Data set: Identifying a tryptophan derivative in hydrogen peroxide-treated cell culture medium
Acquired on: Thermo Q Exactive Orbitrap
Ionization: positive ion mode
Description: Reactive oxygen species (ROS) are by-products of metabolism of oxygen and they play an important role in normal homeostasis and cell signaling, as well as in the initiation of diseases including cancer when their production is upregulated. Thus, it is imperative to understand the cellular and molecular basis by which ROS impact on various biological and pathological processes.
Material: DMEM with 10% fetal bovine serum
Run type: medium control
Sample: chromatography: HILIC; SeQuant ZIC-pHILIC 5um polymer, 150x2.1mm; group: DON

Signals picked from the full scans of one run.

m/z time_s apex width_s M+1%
461.628 443 4.1e4 36 -
350.206 443 3.9e4 17 -
140.081 443 3.9e4 20 -
139.090 444 4.8e5 9 -
262.140 444 2.0e5 25 -
86.140 444 1.8e5 6 -
86.053 444 1.6e5 10 -
139.208 444 1.6e5 5 -
139.029 444 1.3e5 10 -
133.127 444 9.4e4 10 -
213.094 444 4.4e4 23 -
186.937 444 4.3e4 21 -
174.131 444 3.9e4 13 -
312.110 445 3.8e5 30 13
240.206 445 2.4e5 31 17
340.106 445 1.5e5 30 -
175.010 445 8.6e4 14 -
193.068 445 6.5e4 15 -
284.122 445 5.7e4 27 -
431.181 445 5.6e4 11 -
174.054 445 5.4e4 16 -
253.055 445 4.9e4 20 -
194.055 445 4.5e4 17 -
334.092 446 1.4e5 28 -
146.081 446 8.8e4 25 -
144.065 446 4.3e4 9 -
205.126 448 1.5e5 19 -
183.185 448 9.2e4 29 -
305.049 448 5.5e4 13 -
131.020 449 1.3e5 13 -
153.028 449 9.7e4 19 -
318.124 450 3.6e5 30 -
191.079 450 2.8e5 10 -
121.072 450 2.7e5 9 -
126.077 450 1.2e5 17 -
86.045 450 4.3e4 25 -
102.067 451 1.9e5 13 -
172.073 453 5.2e5 18 7
292.072 453 1.2e5 21 -
198.075 453 1.1e5 23 -
253.226 453 6.8e4 24 -
400.243 453 4.2e4 49 -
168.089 454 3.7e5 15 -
123.055 454 9.2e4 21 -
76.076 454 7.9e4 16 -
259.987 454 5.9e4 15 -
86.111 455 4.4e5 9 -
136.063 455 2.0e5 21 -
162.075 455 1.3e5 20 -
219.076 455 9.0e4 18 -
84.045 455 8.4e4 16 -
201.051 455 4.4e4 26 -
307.043 457 3.1e5 20 12
131.019 457 1.5e5 19 -
163.073 457 1.1e5 17 -
261.086 457 9.3e4 14 -
171.076 457 5.8e4 20 -
332.095 457 5.3e4 14 -
160.096 457 5.2e4 16 -
144.065 457 4.8e4 9 -
89.055 457 4.1e4 14 -
204.055 458 2.5e5 24 -
400.181 458 1.9e5 15 -
415.204 458 8.6e4 13 -
319.054 458 4.9e4 29 -
148.993 459 5.4e4 15 -
139.089 460 5.1e5 7 -
112.051 460 1.7e5 15 -
132.211 460 1.1e5 13 -
140.125 460 8.1e4 7 -
407.198 460 5.1e4 11 -
134.108 462 3.4e5 19 15
265.063 462 3.3e5 21 16
91.114 462 1.4e5 17 -
274.070 462 6.3e4 14 -
132.184 463 4.3e5 11 16
92.127 463 3.2e5 15 -
210.078 463 2.9e5 19 -
86.140 463 1.7e5 17 -
416.259 463 1.3e5 11 -
285.177 463 9.5e4 14 -
115.075 463 9.0e4 18 -
155.154 463 8.2e4 18 -
370.232 463 8.1e4 25 -
423.276 463 8.1e4 11 -
184.002 463 5.3e4 18 -
311.068 463 5.2e4 14 -
514.311 463 4.9e4 21 -
213.092 463 4.2e4 14 -
92.159 463 4.0e4 14 -
132.019 464 4.2e5 17 -
301.149 464 2.7e5 19 15
92.126 464 2.6e5 11 -
145.133 464 1.2e5 15 -
212.149 464 1.1e5 21 -
139.029 464 1.1e5 15 -
130.086 464 8.8e4 23 -
82.066 464 8.6e4 17 -
132.523 464 8.3e4 9 -
342.169 464 6.6e4 13 -
